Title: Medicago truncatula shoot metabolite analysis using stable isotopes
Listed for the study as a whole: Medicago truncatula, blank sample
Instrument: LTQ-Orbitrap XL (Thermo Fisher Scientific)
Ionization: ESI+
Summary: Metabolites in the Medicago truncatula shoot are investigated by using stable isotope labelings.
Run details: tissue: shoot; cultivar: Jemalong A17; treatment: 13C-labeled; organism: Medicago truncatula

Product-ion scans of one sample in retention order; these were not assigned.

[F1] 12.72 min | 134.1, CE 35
87.1, 15%; 88.0, 100%; 113.3, 1%; 116.1, 1%;
117.1, 1%

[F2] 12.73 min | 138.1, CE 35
90.0, 63%; 91.1, 100%

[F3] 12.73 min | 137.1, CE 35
90.1, 100%; 91.1, 16%

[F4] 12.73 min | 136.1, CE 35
89.0, 100%; 90.0, 46%; 119.1, 1%

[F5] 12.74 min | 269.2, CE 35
102.2, 2%; 110.1, 4%; 120.2, 14%; 122.1, 51%;
124.2, 9%; 132.1, 2%; 139.1, 2%; 151.2, 2%;
167.1, 2%; 233.2, 4%; 241.2, 100%; 251.2, 32%;
252.1, 3%; 260.4, 2%

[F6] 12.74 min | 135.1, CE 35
88.1, 100%; 89.0, 86%; 93.0, 3%; 107.0, 8%;
112.5, 7%; 114.3, 3%; 117.0, 4%; 118.2, 3%;
122.9, 1%; 123.5, 1%; 126.6, 5%

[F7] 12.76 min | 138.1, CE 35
90.1, 65%; 91.0, 100%; 119.9, 1%

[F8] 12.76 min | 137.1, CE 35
90.0, 100%; 91.0, 17%; 95.0, 1%; 120.0, 1%

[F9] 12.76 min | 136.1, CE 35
89.0, 100%; 90.0, 48%; 115.2, 1%; 118.1, 2%;
119.1, 3%; 124.2, 1%

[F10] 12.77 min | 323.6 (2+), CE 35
134.1, 66%; 135.1, 85%; 256.1, 34%; 256.9, 74%;
291.5, 46%; 314.1, 27%; 315.0, 100%; 377.3, 24%;
378.3, 82%; 379.3, 76%; 380.2, 37%; 511.3, 38%;
512.3, 57%; 513.2, 41%

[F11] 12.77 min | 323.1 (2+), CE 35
133.1, 24%; 134.1, 58%; 135.1, 65%; 256.0, 56%;
256.8, 47%; 290.9, 44%; 314.3, 100%; 315.3, 25%;
377.2, 38%; 378.2, 61%; 379.2, 65%; 380.3, 23%;
511.3, 55%; 512.3, 48%

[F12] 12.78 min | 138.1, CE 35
90.1, 68%; 91.1, 100%; 116.8, 1%; 120.0, 1%

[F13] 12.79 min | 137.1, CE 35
90.0, 100%; 91.1, 16%; 116.3, 1%; 119.0, 1%;
120.1, 1%

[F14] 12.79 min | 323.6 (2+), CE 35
134.1, 63%; 135.1, 88%; 247.5, 20%; 256.5, 72%;
257.2, 41%; 291.4, 55%; 314.5, 65%; 315.3, 80%;
378.2, 68%; 379.2, 100%; 380.3, 38%; 511.3, 29%;
512.2, 56%; 513.3, 44%

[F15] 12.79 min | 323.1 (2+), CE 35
133.1, 32%; 134.1, 73%; 135.0, 88%; 256.0, 72%;
256.8, 72%; 291.0, 54%; 314.1, 86%; 314.9, 100%;
377.2, 59%; 378.2, 94%; 379.2, 77%; 380.3, 35%;
511.3, 70%; 512.2, 57%

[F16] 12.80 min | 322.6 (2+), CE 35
133.2, 41%; 134.1, 71%; 135.0, 72%; 255.5, 57%;
256.3, 73%; 290.4, 47%; 313.6, 81%; 314.4, 100%;
377.2, 66%; 378.2, 100%; 379.3, 50%; 510.3, 60%;
511.3, 66%; 512.2, 37%

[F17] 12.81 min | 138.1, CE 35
81.1, 1%; 90.0, 71%; 91.1, 100%; 95.0, 1%;
120.0, 2%; 121.1, 1%

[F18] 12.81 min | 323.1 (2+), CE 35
133.1, 26%; 134.1, 82%; 135.1, 100%; 256.1, 93%;
256.8, 75%; 291.0, 46%; 314.1, 77%; 314.9, 93%;
377.2, 44%; 378.2, 97%; 379.2, 91%; 380.3, 35%;
511.2, 62%; 512.2, 73%

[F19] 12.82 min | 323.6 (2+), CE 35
134.1, 68%; 135.1, 100%; 247.7, 31%; 256.5, 95%;
257.2, 45%; 291.4, 69%; 314.6, 78%; 315.4, 74%;
378.2, 74%; 379.2, 100%; 380.2, 54%; 511.2, 39%;
512.2, 73%; 513.2, 59%

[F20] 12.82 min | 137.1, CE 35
81.1, 1%; 90.0, 100%; 91.1, 14%; 95.1, 1%;
118.9, 2%; 120.1, 2%; 125.3, 1%

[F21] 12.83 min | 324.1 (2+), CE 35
134.1, 46%; 135.1, 100%; 256.9, 92%; 283.0, 16%;
285.4, 25%; 291.8, 60%; 315.1, 94%; 315.8, 41%;
378.2, 33%; 379.2, 91%; 380.3, 69%; 512.2, 45%;
513.2, 65%; 514.3, 28%

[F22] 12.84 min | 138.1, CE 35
81.0, 1%; 90.1, 83%; 91.1, 100%; 95.1, 2%;
116.3, 2%; 119.0, 1%; 120.1, 3%; 121.1, 2%;
125.2, 1%; 126.0, 1%

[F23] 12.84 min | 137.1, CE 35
81.0, 1%; 90.0, 100%; 91.1, 13%; 95.0, 2%;
116.3, 2%; 119.0, 2%; 120.1, 3%; 125.4, 2%

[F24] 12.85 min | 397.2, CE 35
122.0, 6%; 140.2, 2%; 308.3, 5%; 351.3, 27%;
352.2, 100%; 353.3, 2%; 379.3, 1%

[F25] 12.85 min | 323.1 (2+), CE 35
134.1, 78%; 135.1, 76%; 256.1, 74%; 256.9, 66%;
291.2, 44%; 305.2, 53%; 314.1, 95%; 314.9, 99%;
377.3, 52%; 378.2, 88%; 379.2, 100%; 510.2, 31%;
511.2, 71%; 512.2, 66%

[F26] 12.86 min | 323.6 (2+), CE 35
134.1, 60%; 135.1, 85%; 256.1, 33%; 256.9, 100%;
291.4, 62%; 305.2, 43%; 306.1, 30%; 314.5, 81%;
315.4, 59%; 378.2, 60%; 379.3, 90%; 380.2, 48%;
512.2, 45%; 513.3, 34%

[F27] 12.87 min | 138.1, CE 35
81.0, 1%; 90.1, 83%; 91.0, 100%; 95.0, 1%;
116.2, 1%; 119.0, 2%; 120.0, 2%; 121.2, 2%

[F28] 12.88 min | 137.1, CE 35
81.0, 1%; 90.0, 100%; 91.0, 14%; 95.1, 2%;
116.2, 1%; 118.9, 1%; 120.1, 2%; 125.2, 2%

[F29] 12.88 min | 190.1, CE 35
143.1, 23%; 144.1, 3%; 166.5, 1%; 172.1, 9%;
173.1, 100%

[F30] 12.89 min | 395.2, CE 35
122.1, 6%; 140.2, 3%; 257.2, 1%; 308.3, 6%;
351.3, 18%; 352.3, 100%; 353.3, 1%; 379.3, 4%

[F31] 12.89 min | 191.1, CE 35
144.1, 26%; 150.0, 1%; 173.1, 10%; 174.1, 100%

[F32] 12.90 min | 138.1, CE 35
81.1, 1%; 90.1, 75%; 91.1, 100%; 95.0, 1%;
120.0, 2%; 121.1, 2%; 126.2, 1%

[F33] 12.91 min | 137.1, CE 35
90.0, 100%; 91.1, 16%; 95.0, 1%; 118.9, 1%;
120.1, 2%

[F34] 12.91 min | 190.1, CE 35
143.1, 25%; 144.2, 4%; 172.2, 6%; 173.1, 100%

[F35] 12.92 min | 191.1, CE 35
144.1, 28%; 150.0, 1%; 174.0, 100%

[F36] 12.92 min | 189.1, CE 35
142.1, 20%; 143.1, 6%; 171.2, 6%; 172.1, 100%

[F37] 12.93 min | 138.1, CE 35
81.1, 1%; 90.1, 69%; 91.2, 100%; 120.0, 1%;
121.1, 1%

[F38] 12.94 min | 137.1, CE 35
90.0, 100%; 91.0, 17%

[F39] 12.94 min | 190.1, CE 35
143.1, 24%; 144.1, 3%; 172.3, 4%; 173.1, 100%

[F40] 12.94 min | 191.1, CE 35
144.1, 26%; 150.1, 1%; 173.3, 5%; 174.2, 100%

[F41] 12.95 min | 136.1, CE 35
89.0, 100%; 90.1, 50%; 118.0, 2%; 119.0, 2%

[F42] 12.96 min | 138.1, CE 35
90.1, 66%; 91.1, 100%; 121.1, 1%

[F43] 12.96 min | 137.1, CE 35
90.0, 100%; 91.0, 18%

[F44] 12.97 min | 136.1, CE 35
89.0, 100%; 90.1, 52%; 119.1, 2%

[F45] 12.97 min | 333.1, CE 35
167.2, 1%; 168.1, 2%; 169.2, 2%; 170.2, 2%;
255.6, 2%; 256.3, 4%; 282.1, 5%; 289.2, 1%;
290.2, 7%; 291.2, 5%; 299.9, 39%; 304.0, 2%;
316.4, 3%; 317.8, 100%

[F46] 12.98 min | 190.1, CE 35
143.1, 22%; 144.1, 3%; 172.3, 5%; 173.1, 100%

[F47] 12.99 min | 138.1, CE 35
90.0, 57%; 91.0, 100%

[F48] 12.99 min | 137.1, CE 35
90.0, 100%; 91.1, 19%

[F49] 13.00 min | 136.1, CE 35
89.0, 100%; 90.0, 51%

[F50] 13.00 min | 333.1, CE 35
167.1, 2%; 168.2, 2%; 169.2, 3%; 170.1, 2%;
256.0, 4%; 282.3, 5%; 289.1, 1%; 290.2, 8%;
291.3, 6%; 300.0, 43%; 303.9, 2%; 317.8, 100%

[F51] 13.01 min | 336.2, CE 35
168.1, 4%; 169.2, 8%; 170.2, 9%; 171.2, 3%;
257.0, 4%; 283.0, 8%; 291.2, 23%; 292.2, 11%;
300.1, 6%; 301.1, 44%; 304.5, 2%; 305.2, 3%;
318.3, 37%; 319.0, 100%

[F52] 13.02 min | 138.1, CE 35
90.1, 60%; 91.0, 100%

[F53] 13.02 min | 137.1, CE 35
90.0, 100%; 91.0, 20%

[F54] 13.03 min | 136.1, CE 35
89.0, 100%; 90.1, 47%

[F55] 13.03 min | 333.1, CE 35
167.2, 3%; 168.2, 4%; 169.2, 5%; 170.1, 3%;
256.1, 3%; 282.2, 8%; 289.2, 2%; 290.3, 10%;
291.2, 7%; 299.4, 9%; 300.0, 39%; 304.0, 2%;
317.1, 18%; 317.9, 100%

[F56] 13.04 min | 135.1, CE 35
88.1, 100%; 89.0, 82%; 107.1, 2%; 117.2, 1%;
118.0, 1%

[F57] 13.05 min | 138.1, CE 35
90.0, 63%; 91.0, 100%

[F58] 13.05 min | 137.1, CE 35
90.1, 100%; 91.0, 12%

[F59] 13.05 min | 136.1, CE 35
89.1, 100%; 90.1, 51%

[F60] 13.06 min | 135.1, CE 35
88.0, 100%; 89.0, 85%; 93.1, 1%; 107.0, 3%;
116.9, 2%; 118.1, 1%

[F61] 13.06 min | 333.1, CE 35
167.1, 4%; 168.2, 4%; 169.2, 5%; 170.1, 2%;
256.0, 1%; 282.2, 6%; 289.1, 1%; 290.2, 7%;
291.2, 5%; 299.0, 3%; 300.0, 34%; 316.2, 1%;
317.9, 100%

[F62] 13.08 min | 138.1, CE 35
90.1, 64%; 91.0, 100%

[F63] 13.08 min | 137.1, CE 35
90.0, 100%; 91.1, 16%

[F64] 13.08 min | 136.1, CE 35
89.0, 100%; 90.1, 48%

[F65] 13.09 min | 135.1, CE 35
73.0, 1%; 74.0, 1%; 88.0, 100%; 89.0, 85%;
93.1, 2%; 107.0, 5%; 117.1, 3%; 118.1, 1%

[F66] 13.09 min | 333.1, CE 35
166.1, 2%; 167.1, 4%; 168.1, 5%; 169.1, 7%;
170.2, 4%; 282.1, 9%; 289.1, 3%; 290.2, 10%;
291.3, 8%; 299.3, 7%; 300.1, 43%; 303.6, 2%;
317.1, 27%; 318.0, 100%

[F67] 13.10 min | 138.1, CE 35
90.1, 69%; 91.1, 100%; 121.0, 2%

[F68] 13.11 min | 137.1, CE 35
90.0, 100%; 91.1, 17%

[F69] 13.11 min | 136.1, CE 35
89.0, 100%; 90.1, 48%; 118.1, 2%; 119.1, 2%

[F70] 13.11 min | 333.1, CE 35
166.1, 1%; 167.2, 4%; 168.1, 5%; 169.2, 6%;
170.2, 3%; 282.1, 7%; 289.1, 2%; 290.2, 10%;
291.3, 7%; 299.4, 10%; 300.1, 42%; 303.8, 2%;
317.1, 22%; 317.9, 100%

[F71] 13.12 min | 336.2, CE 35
168.2, 6%; 169.1, 11%; 170.2, 10%; 171.2, 4%;
282.6, 1%; 283.2, 6%; 290.1, 2%; 291.2, 16%;
292.2, 8%; 300.0, 5%; 301.1, 44%; 304.8, 5%;
318.1, 21%; 319.0, 100%

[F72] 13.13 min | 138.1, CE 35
90.1, 70%; 91.1, 100%; 95.1, 1%; 120.1, 1%;
121.1, 4%

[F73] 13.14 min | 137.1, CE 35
90.0, 100%; 91.1, 15%; 120.0, 1%

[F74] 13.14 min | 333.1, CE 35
166.1, 2%; 167.1, 5%; 168.1, 5%; 169.1, 6%;
170.2, 4%; 282.2, 9%; 289.1, 2%; 290.2, 8%;
291.2, 6%; 299.2, 6%; 300.0, 49%; 303.9, 2%;
317.2, 28%; 318.0, 100%

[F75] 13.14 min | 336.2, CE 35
168.2, 5%; 169.2, 11%; 170.1, 12%; 171.2, 4%;
249.3, 1%; 283.2, 8%; 290.1, 2%; 291.1, 16%;
292.2, 9%; 300.9, 52%; 304.6, 2%; 305.3, 2%;
318.2, 18%; 319.0, 100%

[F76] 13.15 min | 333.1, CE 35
166.1, 11%; 167.2, 6%; 168.1, 5%; 169.2, 2%;
170.3, 2%; 281.0, 9%; 288.2, 1%; 289.2, 10%;
290.2, 6%; 298.1, 6%; 299.1, 50%; 303.0, 1%;
316.1, 27%; 317.0, 100%

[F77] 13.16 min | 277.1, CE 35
139.1, 16%; 140.0, 76%; 141.1, 100%; 142.2, 1%;
258.0, 2%; 259.0, 6%; 260.0, 5%

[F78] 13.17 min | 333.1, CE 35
166.3, 1%; 167.2, 4%; 168.1, 4%; 169.1, 5%;
170.1, 4%; 282.1, 7%; 289.3, 2%; 290.2, 9%;
291.2, 8%; 298.6, 1%; 299.9, 50%; 303.3, 1%;
317.1, 22%; 318.0, 100%

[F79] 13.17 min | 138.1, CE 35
91.1, 100%; 120.0, 1%; 121.1, 3%

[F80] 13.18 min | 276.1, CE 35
139.1, 51%; 140.1, 100%; 141.1, 34%; 258.2, 5%;
259.1, 9%

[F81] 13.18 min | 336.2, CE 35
168.1, 4%; 169.2, 10%; 170.1, 10%; 171.2, 4%;
283.2, 9%; 290.3, 2%; 291.2, 18%; 292.3, 10%;
300.5, 11%; 301.2, 44%; 305.3, 1%; 318.2, 26%;
319.0, 100%; 327.3, 1%

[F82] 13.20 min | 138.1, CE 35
81.1, 2%; 90.0, 83%; 91.0, 100%; 93.1, 1%;
95.1, 1%; 119.0, 2%; 120.0, 2%; 121.1, 4%

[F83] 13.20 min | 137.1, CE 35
81.1, 1%; 90.0, 100%; 91.0, 14%; 95.1, 2%;
119.0, 2%; 120.0, 3%

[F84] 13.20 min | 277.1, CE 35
120.1, 1%; 140.1, 100%; 141.1, 80%; 156.2, 2%;
157.1, 1%; 231.1, 1%; 232.4, 1%; 233.2, 1%;
259.1, 7%; 260.1, 11%; 268.1, 2%

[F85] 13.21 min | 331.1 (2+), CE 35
134.1, 37%; 135.1, 59%; 264.0, 100%; 264.8, 33%;
299.3, 17%; 322.1, 58%; 322.7, 27%; 392.2, 18%;
393.3, 52%; 394.3, 57%; 395.3, 26%; 526.3, 30%;
527.3, 42%; 528.3, 28%

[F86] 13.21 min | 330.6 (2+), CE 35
133.1, 25%; 134.1, 58%; 135.2, 89%; 263.5, 98%;
264.3, 100%; 298.5, 43%; 321.6, 77%; 322.4, 65%;
392.2, 64%; 393.3, 90%; 394.2, 62%; 525.4, 36%;
526.3, 60%; 527.3, 60%

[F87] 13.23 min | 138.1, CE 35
81.1, 2%; 90.1, 93%; 91.1, 100%; 94.9, 2%;
118.9, 2%; 120.0, 4%; 121.1, 3%

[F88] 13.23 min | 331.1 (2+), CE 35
134.0, 33%; 135.1, 55%; 264.1, 100%; 264.8, 33%;
298.9, 30%; 322.1, 44%; 322.8, 35%; 392.2, 14%;
393.2, 49%; 394.2, 62%; 395.3, 27%; 526.3, 25%;
527.3, 41%; 528.3, 29%

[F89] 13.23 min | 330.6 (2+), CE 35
134.1, 57%; 135.0, 67%; 263.5, 100%; 264.4, 66%;
298.5, 44%; 321.6, 68%; 322.4, 67%; 392.2, 54%;
393.2, 84%; 394.2, 63%; 395.2, 25%; 525.3, 34%;
526.2, 59%; 527.2, 43%

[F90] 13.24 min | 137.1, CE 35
81.1, 1%; 90.0, 100%; 91.0, 14%; 95.0, 2%;
119.0, 2%; 120.0, 2%

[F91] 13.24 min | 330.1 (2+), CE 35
134.1, 63%; 135.1, 60%; 263.1, 100%; 263.9, 100%;
298.1, 46%; 321.1, 54%; 321.7, 52%; 391.3, 36%;
392.3, 80%; 393.3, 65%; 394.3, 44%; 525.2, 57%;
526.2, 59%; 527.3, 31%
